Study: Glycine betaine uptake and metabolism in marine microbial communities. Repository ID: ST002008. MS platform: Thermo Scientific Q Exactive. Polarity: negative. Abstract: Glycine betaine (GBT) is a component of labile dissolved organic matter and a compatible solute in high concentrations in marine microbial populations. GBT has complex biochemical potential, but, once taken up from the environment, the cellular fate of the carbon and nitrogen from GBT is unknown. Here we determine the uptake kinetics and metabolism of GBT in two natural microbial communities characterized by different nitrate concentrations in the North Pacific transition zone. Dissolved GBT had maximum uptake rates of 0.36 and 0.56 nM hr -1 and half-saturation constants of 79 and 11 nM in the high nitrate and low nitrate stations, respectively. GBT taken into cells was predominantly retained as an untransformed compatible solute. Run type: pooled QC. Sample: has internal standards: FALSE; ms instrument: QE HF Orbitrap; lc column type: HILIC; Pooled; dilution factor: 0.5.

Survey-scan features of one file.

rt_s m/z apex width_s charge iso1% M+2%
1125 60.983 1.4e6 5 - - -
1126 60.996 7.2e6 20 - - -
1130 68.013 1.6e6 4 - - -
1130 61.000 1.4e6 42 - - -
1133 61.987 1.8e6 87 - - -
1135 60.983 1.3e6 9 - - -
1137 90.970 1.8e6 13 - - -
1139 60.983 1.3e6 14 - - -
1140 61.001 1.2e6 8 - - -
1144 80.964 1.0e6 50 - - -
1145 60.008 2.1e6 92 - - -
1147 83.024 3.5e6 18 - - -
1147 109.040 3.1e6 22 - - -
1147 68.013 1.3e6 18 - - -
1152 106.040 1.2e7 8 1 5 1
1152 107.035 4.8e6 5 1 3 -
1152 132.056 2.3e6 18 1 9 -
1152 91.029 1.8e6 13 - - -
1152 90.009 1.6e6 5 - - -
1152 145.051 1.5e6 8 - - -
1152 131.035 1.5e6 4 - - -
1152 122.035 1.3e6 5 - - -
1152 120.056 1.3e6 4 - - -
1152 118.040 1.3e6 4 - - -
1152 148.051 1.3e6 5 - - -
1152 157.051 1.2e6 4 - - -
1152 105.045 1.1e6 5 - - -
1152 134.035 1.1e6 5 - - -
1152 163.062 1.1e6 8 - - -
1152 136.051 1.0e6 13 - - -
1152 130.040 9.8e5 4 - - -
1152 121.051 9.6e5 8 - - -
1154 90.970 1.7e6 13 - - -
1159 60.982 1.1e6 7 - - -
1160 60.967 1.1e6 6 - - -
1163 65.013 1.5e6 14 - - -
1163 145.051 1.4e6 7 - - -
1163 61.001 1.1e6 8 - - -
1166 60.983 1.4e6 8 - - -
1173 60.983 1.3e6 12 - - -
